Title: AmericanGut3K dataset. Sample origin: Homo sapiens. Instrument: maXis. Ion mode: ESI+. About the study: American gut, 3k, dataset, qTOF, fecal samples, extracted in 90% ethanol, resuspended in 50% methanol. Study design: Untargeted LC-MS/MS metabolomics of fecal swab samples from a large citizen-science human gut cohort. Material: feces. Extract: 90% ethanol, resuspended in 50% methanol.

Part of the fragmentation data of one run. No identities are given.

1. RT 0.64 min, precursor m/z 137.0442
#m/z	RelativeIntensity
93.068	71
109.063	55
112.085	59
116.070	87
119.048	34
121.063	193
126.022	77
137.047	999

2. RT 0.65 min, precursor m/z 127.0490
#m/z	RelativeIntensity
81.036	24
84.959	217
92.981	19
98.062	21
99.001	27
102.970	110
104.030	27
113.035	26
120.983	17
127.049	999

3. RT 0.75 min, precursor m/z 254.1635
#m/z	RelativeIntensity
123.046	102
137.045	620
138.048	96
141.099	87
175.040	96
191.041	141
194.133	226
195.118	126
232.044	96
254.160	999

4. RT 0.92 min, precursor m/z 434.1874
#m/z	RelativeIntensity
127.088	87
169.094	156
178.145	140
201.066	137
235.056	89
266.114	98
287.173	117
399.212	92
400.107	114
434.190	999

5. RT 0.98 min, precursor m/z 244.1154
#m/z	RelativeIntensity
86.094	327
87.098	147
120.079	460
121.080	102
131.082	93
132.064	898
166.085	999
221.032	96
238.008	104
244.118	525

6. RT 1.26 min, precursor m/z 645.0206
#m/z	RelativeIntensity
237.032	685
239.076	856
239.188	771
245.082	999
383.951	885
444.850	656
468.999	828
474.990	656
545.871	828
559.994	656

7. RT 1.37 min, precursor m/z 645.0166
#m/z	RelativeIntensity
168.068	370
276.070	310
286.127	330
332.833	310
345.980	340
351.961	390
485.221	350
584.156	260
592.855	250
645.008	999

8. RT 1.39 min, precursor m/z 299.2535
#m/z	RelativeIntensity
130.067	137
132.075	135
166.100	143
208.053	104
221.195	107
234.114	453
252.124	184
262.104	209
280.119	999
281.255	102

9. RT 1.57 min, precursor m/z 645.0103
#m/z	RelativeIntensity
237.905	573
321.019	442
337.857	442
422.026	377
441.124	688
443.054	459
502.818	393
582.872	524
624.312	524
645.003	999

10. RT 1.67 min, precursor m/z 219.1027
#m/z	RelativeIntensity
88.951	194
91.056	201
105.041	194
131.027	208
157.964	122
176.927	216
191.031	194
195.946	180
217.103	424
219.106	999

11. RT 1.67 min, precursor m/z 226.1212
#m/z	RelativeIntensity
87.043	125
89.053	63
133.087	79
163.096	335
179.074	84
191.090	414
193.087	98
209.065	107
209.102	999
209.143	72

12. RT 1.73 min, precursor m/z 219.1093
#m/z	RelativeIntensity
118.073	74
130.049	79
168.956	66
170.091	92
184.108	74
199.954	45
200.987	71
201.145	53
217.104	999
219.106	552

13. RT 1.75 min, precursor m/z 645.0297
#m/z	RelativeIntensity
325.295	645
371.004	666
429.881	708
516.130	895
550.450	854
558.394	541
573.850	937
594.896	687
618.876	500
645.023	999

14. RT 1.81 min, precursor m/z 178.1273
#m/z	RelativeIntensity
101.003	78
114.966	111
115.054	64
119.045	172
125.071	109
153.952	47
176.024	66
178.124	999

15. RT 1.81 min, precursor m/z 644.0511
#m/z	RelativeIntensity
143.079	999
235.058	520
348.974	583
374.211	541
395.959	500
447.977	604
501.122	645
505.172	500
540.727	562
575.067	562

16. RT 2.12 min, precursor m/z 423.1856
#m/z	RelativeIntensity
135.042	56
235.083	131
261.131	236
286.133	53
304.177	61
354.018	44
354.225	44
381.260	50
385.209	53
423.182	999

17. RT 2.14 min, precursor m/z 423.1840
#m/z	RelativeIntensity
127.125	36
190.065	58
204.096	35
261.130	249
264.108	39
274.152	42
292.104	45
303.984	31
382.100	30
423.183	999

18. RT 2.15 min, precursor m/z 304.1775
#m/z	RelativeIntensity
175.085	67
217.131	95
231.114	31
244.146	43
245.128	403
246.130	54
262.111	38
270.150	32
287.163	35
304.176	999

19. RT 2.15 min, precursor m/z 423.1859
#m/z	RelativeIntensity
140.073	54
148.057	34
186.122	34
225.111	41
237.072	32
261.060	37
261.128	114
420.171	34
421.187	73
423.185	999

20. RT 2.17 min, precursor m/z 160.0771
#m/z	RelativeIntensity
117.069	80
117.959	102
118.115	67
128.949	80
131.972	70
132.999	89
135.942	70
137.988	131
142.122	89
160.075	999

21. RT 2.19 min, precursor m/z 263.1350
#m/z	RelativeIntensity
261.088	51
261.131	999
263.135	240

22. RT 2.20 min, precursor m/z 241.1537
#m/z	RelativeIntensity
86.092	74
89.059	999
90.062	284
91.062	94
133.084	715
134.090	676
178.115	125
195.118	81
239.148	215
241.154	77

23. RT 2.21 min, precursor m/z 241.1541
#m/z	RelativeIntensity
89.058	999
90.062	543
91.063	139
133.084	443
134.089	792
177.113	236
178.112	170
196.130	149
239.145	187
241.157	212

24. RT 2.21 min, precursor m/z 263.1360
#m/z	RelativeIntensity
261.131	999
263.135	338

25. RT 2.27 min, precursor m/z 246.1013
#m/z	RelativeIntensity
114.062	311
130.064	384
155.140	198
156.082	662
174.095	251
188.071	999
192.122	218
193.058	205
226.103	205
246.100	728

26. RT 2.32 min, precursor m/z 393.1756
#m/z	RelativeIntensity
230.130	194
307.173	192
309.183	246
310.183	180
355.189	220
357.204	370
373.200	365
391.171	204
391.208	283
393.171	999

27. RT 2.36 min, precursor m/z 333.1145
#m/z	RelativeIntensity
86.095	86
157.083	65
170.058	55
194.058	68
217.108	83
231.083	103
255.003	55
272.068	60
331.135	56
333.117	999

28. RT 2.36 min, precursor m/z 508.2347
#m/z	RelativeIntensity
197.104	130
197.131	118
202.250	106
233.100	100
305.159	276
308.676	109
444.263	118
462.179	109
490.121	106
508.230	999

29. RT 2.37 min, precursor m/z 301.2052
#m/z	RelativeIntensity
89.059	219
133.085	251
177.112	132
195.122	25
239.148	22
283.175	999
284.178	140
285.180	25

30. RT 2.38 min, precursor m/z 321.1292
#m/z	RelativeIntensity
245.093	32
261.131	55
319.137	999
321.134	206

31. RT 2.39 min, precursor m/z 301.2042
#m/z	RelativeIntensity
89.059	232
133.086	248
177.112	138
195.121	30
239.150	29
283.175	999
284.178	142

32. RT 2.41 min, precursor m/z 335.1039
#m/z	RelativeIntensity
151.095	40
177.043	43
221.067	54
233.070	73
251.084	76
275.110	209
277.100	58
317.132	41
333.116	999
335.100	551

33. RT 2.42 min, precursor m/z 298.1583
#m/z	RelativeIntensity
87.044	44
89.059	409
103.038	228
131.070	41
133.085	329
147.067	47
177.112	185
195.125	40
251.150	41
283.174	999

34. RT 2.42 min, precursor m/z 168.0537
#m/z	RelativeIntensity
84.957	91
126.044	146
135.043	43
139.052	151
139.074	51
143.995	86
148.054	44
155.041	61
163.032	42
168.053	999

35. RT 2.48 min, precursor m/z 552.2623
#m/z	RelativeIntensity
133.084	68
155.086	65
255.131	68
349.188	194
371.223	248
371.262	67
518.542	65
537.234	88
550.299	124
552.265	999

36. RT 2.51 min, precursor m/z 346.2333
#m/z	RelativeIntensity
89.059	289
133.085	362
134.089	33
177.112	166
221.138	46
239.148	33
327.201	999
328.204	266
329.206	44
344.229	67

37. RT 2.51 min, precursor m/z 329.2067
#m/z	RelativeIntensity
89.059	876
90.062	58
133.085	999
134.088	73
177.111	369
178.116	40
221.139	78
239.148	70
283.176	73
327.201	932

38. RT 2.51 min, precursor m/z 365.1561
#m/z	RelativeIntensity
170.116	17
247.048	19
251.081	19
274.914	17
305.163	27
327.205	17
339.227	22
363.105	27
363.163	761
365.157	999

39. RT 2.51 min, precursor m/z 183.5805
#m/z	RelativeIntensity
100.992	75
126.047	224
139.051	355
145.016	101
148.057	204
154.066	81
161.066	999
163.031	169
163.063	140
181.038	184

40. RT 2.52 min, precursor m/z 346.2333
#m/z	RelativeIntensity
89.059	250
133.085	288
134.089	26
177.112	145
221.138	41
283.175	29
327.201	999
328.205	233
329.206	40
344.228	70

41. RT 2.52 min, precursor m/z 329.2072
#m/z	RelativeIntensity
89.059	992
133.086	999
134.089	112
177.112	423
178.115	66
221.139	65
239.147	69
283.176	73
327.202	928
329.208	52

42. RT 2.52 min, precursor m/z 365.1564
#m/z	RelativeIntensity
305.157	102
306.164	21
363.163	999
365.159	227

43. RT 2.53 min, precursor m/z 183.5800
#m/z	RelativeIntensity
100.029	96
100.994	79
113.961	73
126.045	121
139.052	331
147.057	81
148.057	245
161.064	999
163.029	329
181.041	140

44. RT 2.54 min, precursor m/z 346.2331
#m/z	RelativeIntensity
89.059	372
133.085	404
134.088	37
177.112	189
221.137	41
239.149	37
327.201	999
328.205	295
329.206	49
344.228	69

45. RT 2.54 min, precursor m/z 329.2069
#m/z	RelativeIntensity
89.059	999
90.061	44
133.085	986
134.088	98
177.112	405
178.114	52
221.138	68
239.149	47
283.174	79
327.202	985

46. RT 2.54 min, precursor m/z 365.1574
#m/z	RelativeIntensity
305.157	122
363.163	999
365.162	90

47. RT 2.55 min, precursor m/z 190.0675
#m/z	RelativeIntensity
111.080	72
120.027	54
126.045	40
135.049	46
139.053	131
141.992	42
148.056	103
161.065	327
165.985	48
190.070	999

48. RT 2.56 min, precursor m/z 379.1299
#m/z	RelativeIntensity
86.095	32
207.055	65
261.132	36
265.088	30
277.099	80
319.137	80
321.127	34
377.141	999
377.292	31
379.133	486

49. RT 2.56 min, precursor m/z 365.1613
#m/z	RelativeIntensity
305.157	118
363.162	999
365.162	85

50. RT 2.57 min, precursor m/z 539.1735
#m/z	RelativeIntensity
218.064	30
390.171	27
419.224	196
420.240	48
421.237	27
437.237	92
523.251	33
536.247	27
537.198	32
539.176	999

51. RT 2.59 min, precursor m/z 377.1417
#m/z	RelativeIntensity
95.045	51
171.052	57
275.175	56
319.132	100
342.213	59
369.674	51
369.700	55
375.168	52
375.230	59
377.142	999

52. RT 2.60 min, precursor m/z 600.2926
#m/z	RelativeIntensity
227.103	38
437.236	633
438.235	49
452.284	35
579.362	35
581.233	38
581.271	32
597.301	127
598.288	128
600.292	999

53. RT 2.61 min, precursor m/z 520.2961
#m/z	RelativeIntensity
89.058	125
133.084	187
135.019	92
285.111	97
371.226	999
372.231	199
437.233	130
438.243	84
505.240	241
520.297	559

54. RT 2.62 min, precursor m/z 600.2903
#m/z	RelativeIntensity
157.099	80
173.083	65
373.136	76
437.233	754
438.237	134
539.284	65
581.257	76
582.278	76
597.296	154
600.289	999

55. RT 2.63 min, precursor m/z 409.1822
#m/z	RelativeIntensity
195.049	16
205.090	26
230.144	22
269.127	15
277.096	16
323.201	28
351.188	15
371.223	18
407.189	532
409.182	999

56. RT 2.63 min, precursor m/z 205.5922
#m/z	RelativeIntensity
126.043	120
139.051	315
145.018	130
148.059	161
161.064	991
163.026	368
174.069	107
181.038	265
183.078	999
189.042	89

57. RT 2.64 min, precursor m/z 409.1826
#m/z	RelativeIntensity
349.181	80
350.183	30
407.188	999
409.183	585

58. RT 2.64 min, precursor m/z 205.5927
#m/z	RelativeIntensity
126.040	81
139.049	204
145.017	260
148.055	125
149.130	82
161.065	944
163.028	231
181.039	179
183.078	999
189.042	217

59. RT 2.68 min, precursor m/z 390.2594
#m/z	RelativeIntensity
89.059	352
133.085	327
177.112	193
221.138	39
283.176	29
327.201	42
371.228	999
372.231	212
373.233	42
388.253	156

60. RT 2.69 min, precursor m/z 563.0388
#m/z	RelativeIntensity
133.087	85
177.116	92
293.013	999
294.016	141
295.011	62
311.029	72
415.251	200
481.203	51
481.263	278
482.264	102

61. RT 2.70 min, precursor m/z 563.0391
#m/z	RelativeIntensity
89.059	96
133.085	230
293.014	999
294.014	124
295.010	80
311.022	64
415.261	149
416.260	80
481.264	148
549.270	75

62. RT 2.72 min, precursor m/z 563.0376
#m/z	RelativeIntensity
89.059	130
133.083	150
177.111	133
293.015	999
294.014	106
295.007	121
311.023	114
415.254	526
417.263	81
481.257	101

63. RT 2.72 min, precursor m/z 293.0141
#m/z	RelativeIntensity
136.068	181
173.998	90
179.077	93
193.139	95
213.022	86
231.069	100
259.162	88
266.217	93
291.100	93
293.011	999

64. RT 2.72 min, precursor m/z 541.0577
#m/z	RelativeIntensity
156.010	586
271.032	999
272.032	133
273.023	125
293.017	50
321.144	51
345.159	50
459.284	95
539.180	62
539.258	132

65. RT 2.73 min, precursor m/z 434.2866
#m/z	RelativeIntensity
89.059	291
133.086	360
177.112	205
221.139	75
327.202	33
371.228	40
415.254	999
416.257	246
417.260	58
432.280	335

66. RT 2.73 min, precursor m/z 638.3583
#m/z	RelativeIntensity
89.059	113
133.085	434
177.114	180
204.089	193
227.099	100
437.238	103
459.280	999
460.269	122
481.265	90
638.365	843

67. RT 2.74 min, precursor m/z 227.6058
#m/z	RelativeIntensity
139.052	219
145.017	155
148.057	99
161.064	735
163.027	326
181.035	108
183.078	524
189.045	244
205.091	999
207.052	530

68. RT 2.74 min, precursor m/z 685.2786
#m/z	RelativeIntensity
89.059	135
133.085	242
156.010	70
177.114	107
271.034	70
415.253	999
416.220	31
416.257	172
417.261	71
437.236	45

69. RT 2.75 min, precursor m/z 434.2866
#m/z	RelativeIntensity
89.059	316
133.085	354
177.112	206
221.138	73
327.202	36
371.227	40
415.254	999
416.257	263
417.260	54
432.281	352

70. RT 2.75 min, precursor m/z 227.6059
#m/z	RelativeIntensity
126.043	117
139.051	182
145.018	205
161.064	394
163.028	202
181.037	169
183.077	678
189.043	235
205.091	999
207.055	465

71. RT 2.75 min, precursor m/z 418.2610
#m/z	RelativeIntensity
89.059	951
90.063	279
133.085	989
134.089	373
177.112	425
178.116	207
221.138	89
372.231	95
415.254	146
416.257	999

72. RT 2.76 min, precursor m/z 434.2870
#m/z	RelativeIntensity
89.059	283
133.085	346
177.112	205
221.138	72
327.200	37
371.227	38
415.254	999
416.257	258
417.259	61
432.280	346

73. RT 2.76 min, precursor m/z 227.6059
#m/z	RelativeIntensity
139.053	218
145.018	109
161.064	207
163.029	217
181.037	192
183.079	502
189.041	194
205.090	999
206.093	86
207.053	206

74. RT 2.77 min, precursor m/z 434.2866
#m/z	RelativeIntensity
89.059	265
133.085	348
177.111	193
221.138	76
327.201	32
371.227	39
415.254	999
416.257	241
417.260	54
432.280	321

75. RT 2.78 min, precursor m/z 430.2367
#m/z	RelativeIntensity
89.059	334
103.038	26
133.085	351
177.112	172
221.138	67
265.165	25
327.201	30
371.226	31
415.253	999
416.257	108

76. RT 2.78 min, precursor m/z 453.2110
#m/z	RelativeIntensity
393.209	116
394.214	21
451.215	999
453.212	137

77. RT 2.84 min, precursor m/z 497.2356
#m/z	RelativeIntensity
120.045	16
170.050	16
284.150	14
378.990	16
393.206	18
440.169	19
475.467	22
495.131	15
495.241	466
497.237	999

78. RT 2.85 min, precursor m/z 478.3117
#m/z	RelativeIntensity
89.059	298
133.085	360
177.112	194
221.138	67
265.164	42
415.254	38
459.280	999
460.284	252
461.285	49
476.306	595

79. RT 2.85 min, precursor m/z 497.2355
#m/z	RelativeIntensity
116.076	13
195.096	14
196.010	11
213.121	14
233.068	15
311.177	16
427.230	11
495.239	503
497.236	999

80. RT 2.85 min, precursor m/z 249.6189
#m/z	RelativeIntensity
139.050	261
145.017	164
161.064	353
163.027	226
183.078	313
189.044	174
205.090	377
207.054	497
227.103	999
233.070	356

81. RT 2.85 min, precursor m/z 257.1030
#m/z	RelativeIntensity
131.085	149
147.038	645
160.046	399
161.045	253
167.057	153
179.002	364
182.062	489
204.075	347
249.044	260
257.103	999

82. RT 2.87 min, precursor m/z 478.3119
#m/z	RelativeIntensity
89.059	242
133.085	301
177.112	203
221.138	87
265.164	50
415.254	55
459.280	999
460.284	371
461.285	73
476.307	717

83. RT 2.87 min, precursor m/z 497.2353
#m/z	RelativeIntensity
437.237	143
495.242	999
497.238	301

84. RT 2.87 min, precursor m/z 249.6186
#m/z	RelativeIntensity
139.051	162
145.017	315
161.065	333
163.027	478
183.079	254
189.041	124
205.091	546
207.054	578
227.104	999
233.071	296

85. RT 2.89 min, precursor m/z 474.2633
#m/z	RelativeIntensity
87.043	29
89.059	335
103.039	28
133.085	371
177.112	174
221.137	62
265.164	27
415.254	30
459.280	999
460.283	133

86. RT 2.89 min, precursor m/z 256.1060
#m/z	RelativeIntensity
89.061	76
126.091	82
130.053	103
147.035	110
159.047	133
159.074	112
174.073	156
183.080	325
251.084	89
256.105	999

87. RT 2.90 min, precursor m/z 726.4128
#m/z	RelativeIntensity
89.057	72
133.085	277
177.114	111
204.088	217
221.139	74
503.310	137
504.310	73
547.335	431
706.393	114
726.408	999

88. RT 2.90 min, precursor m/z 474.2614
#m/z	RelativeIntensity
87.044	25
89.059	323
103.038	35
133.086	364
177.112	177
221.137	59
265.164	34
415.252	37
459.280	999
460.284	128

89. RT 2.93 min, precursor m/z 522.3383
#m/z	RelativeIntensity
89.059	344
133.085	366
177.112	208
221.137	74
265.164	40
503.306	999
504.310	225
505.310	44
520.333	987
522.339	48

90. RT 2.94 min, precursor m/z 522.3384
#m/z	RelativeIntensity
89.059	336
133.085	375
177.112	196
221.138	74
265.165	43
503.306	999
504.310	234
505.311	52
520.333	940
522.338	53

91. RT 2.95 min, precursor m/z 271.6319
#m/z	RelativeIntensity
161.065	251
163.027	189
183.081	180
189.041	185
205.091	173
207.054	521
227.105	384
233.071	307
249.116	999
251.079	463

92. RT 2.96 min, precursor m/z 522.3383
#m/z	RelativeIntensity
89.059	337
133.085	402
177.112	214
221.138	74
265.164	50
503.306	999
504.310	240
505.312	49
520.333	953
522.338	55

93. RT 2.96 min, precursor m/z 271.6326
#m/z	RelativeIntensity
161.065	423
163.027	307
183.079	292
189.044	225
205.093	216
207.054	436
227.107	387
233.068	329
249.118	999
251.082	370

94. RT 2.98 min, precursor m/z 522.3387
#m/z	RelativeIntensity
89.059	453
133.085	474
177.112	211
221.138	62
265.164	41
503.306	999
504.310	227
505.309	52
520.333	922
522.337	42

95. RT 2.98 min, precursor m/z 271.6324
#m/z	RelativeIntensity
161.068	178
163.027	138
189.045	135
196.085	112
207.053	375
218.094	90
227.104	180
233.071	200
249.117	999
251.081	533

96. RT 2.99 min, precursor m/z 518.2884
#m/z	RelativeIntensity
87.043	32
89.059	357
103.038	32
133.085	396
177.112	202
221.138	67
265.164	32
459.280	32
503.307	999
504.310	149

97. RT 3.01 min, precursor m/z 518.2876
#m/z	RelativeIntensity
87.043	43
89.059	332
103.038	52
133.085	328
177.112	168
221.138	54
265.165	28
459.273	26
503.306	999
504.309	146

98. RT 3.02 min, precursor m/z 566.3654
#m/z	RelativeIntensity
89.059	243
133.086	293
177.112	152
221.138	52
265.164	34
547.333	687
548.336	175
549.338	45
564.360	999
566.365	68

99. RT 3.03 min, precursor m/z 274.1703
#m/z	RelativeIntensity
80.054	153
89.059	878
102.066	422
111.074	70
124.082	314
133.085	999
145.040	68
155.101	223
177.110	269
230.963	68

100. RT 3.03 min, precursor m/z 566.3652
#m/z	RelativeIntensity
89.059	276
133.086	295
177.112	143
221.138	51
265.164	30
547.333	703
548.336	188
549.339	41
564.360	999
566.365	68

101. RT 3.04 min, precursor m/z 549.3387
#m/z	RelativeIntensity
89.059	655
133.086	873
134.089	63
177.112	537
221.139	187
265.165	86
309.191	62
503.307	60
547.333	999
549.339	63

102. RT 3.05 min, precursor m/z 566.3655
#m/z	RelativeIntensity
89.059	264
133.085	308
177.112	152
221.139	56
265.163	29
547.332	710
548.335	178
549.338	42
564.359	999
566.365	66

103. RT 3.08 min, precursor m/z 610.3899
#m/z	RelativeIntensity
87.043	28
89.059	289
133.086	312
134.089	29
177.112	122
221.139	27
591.358	422
592.362	111
608.386	999
610.392	58

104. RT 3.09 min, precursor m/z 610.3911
#m/z	RelativeIntensity
89.059	212
133.086	251
177.112	113
221.138	41
265.165	22
591.359	482
592.362	143
593.365	34
608.386	999
610.391	75

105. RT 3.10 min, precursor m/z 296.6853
#m/z	RelativeIntensity
80.054	240
89.059	999
102.067	285
124.080	280
133.086	996
146.094	119
155.100	168
164.105	98
177.111	400
199.130	67

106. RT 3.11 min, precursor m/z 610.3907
#m/z	RelativeIntensity
89.059	216
133.086	252
177.112	123
221.137	35
265.164	25
591.359	483
592.363	140
593.365	31
608.386	999
610.391	71

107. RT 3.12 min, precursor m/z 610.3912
#m/z	RelativeIntensity
87.043	20
89.059	194
133.086	220
177.112	107
221.138	37
591.359	481
592.362	136
593.366	30
608.386	999
610.391	82

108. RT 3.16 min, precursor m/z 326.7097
#m/z	RelativeIntensity
89.059	999
102.068	105
124.080	137
133.085	940
155.098	216
166.090	120
177.112	506
199.126	95
221.137	103
318.194	113

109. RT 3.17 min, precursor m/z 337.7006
#m/z	RelativeIntensity
89.059	999
133.086	709
144.076	643
166.090	787
177.111	231
188.103	645
207.054	226
233.070	217
315.156	314
329.187	430

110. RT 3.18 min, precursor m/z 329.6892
#m/z	RelativeIntensity
89.059	999
133.085	578
144.076	917
166.090	603
177.111	325
188.103	387
210.114	145
221.139	130
283.172	133
329.687	93

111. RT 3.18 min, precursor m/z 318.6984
#m/z	RelativeIntensity
80.054	135
89.059	999
102.067	204
124.080	231
133.085	939
146.094	138
155.098	265
177.111	413
199.124	65
221.138	110

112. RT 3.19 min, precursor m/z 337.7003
#m/z	RelativeIntensity
89.058	999
133.085	656
144.076	436
166.090	574
188.103	453
207.054	247
233.069	250
251.078	311
315.158	433
329.189	382

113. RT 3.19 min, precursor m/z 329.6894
#m/z	RelativeIntensity
87.043	38
89.059	999
133.085	510
134.088	55
144.076	443
166.090	386
177.112	249
188.104	382
221.143	72
283.172	81

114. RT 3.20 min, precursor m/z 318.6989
#m/z	RelativeIntensity
80.054	105
87.042	61
89.059	999
90.061	58
102.068	204
124.082	233
133.085	944
146.094	76
155.099	233
177.112	471

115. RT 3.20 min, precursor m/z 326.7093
#m/z	RelativeIntensity
89.058	999
102.068	100
124.080	110
133.085	877
144.077	87
146.097	98
155.098	189
177.110	254
199.125	156
221.137	159

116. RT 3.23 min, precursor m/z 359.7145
#m/z	RelativeIntensity
89.059	999
133.085	752
144.077	313
166.091	572
177.111	407
188.104	415
210.117	308
340.714	138
351.202	403
351.703	147

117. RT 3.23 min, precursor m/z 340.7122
#m/z	RelativeIntensity
80.054	174
89.059	999
102.067	207
111.073	91
124.080	205
133.086	872
146.094	99
155.099	282
177.112	489
221.137	92

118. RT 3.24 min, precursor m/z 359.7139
#m/z	RelativeIntensity
89.059	999
133.086	768
144.077	291
166.090	389
177.112	381
188.104	414
210.117	225
221.137	157
232.130	116
351.199	466
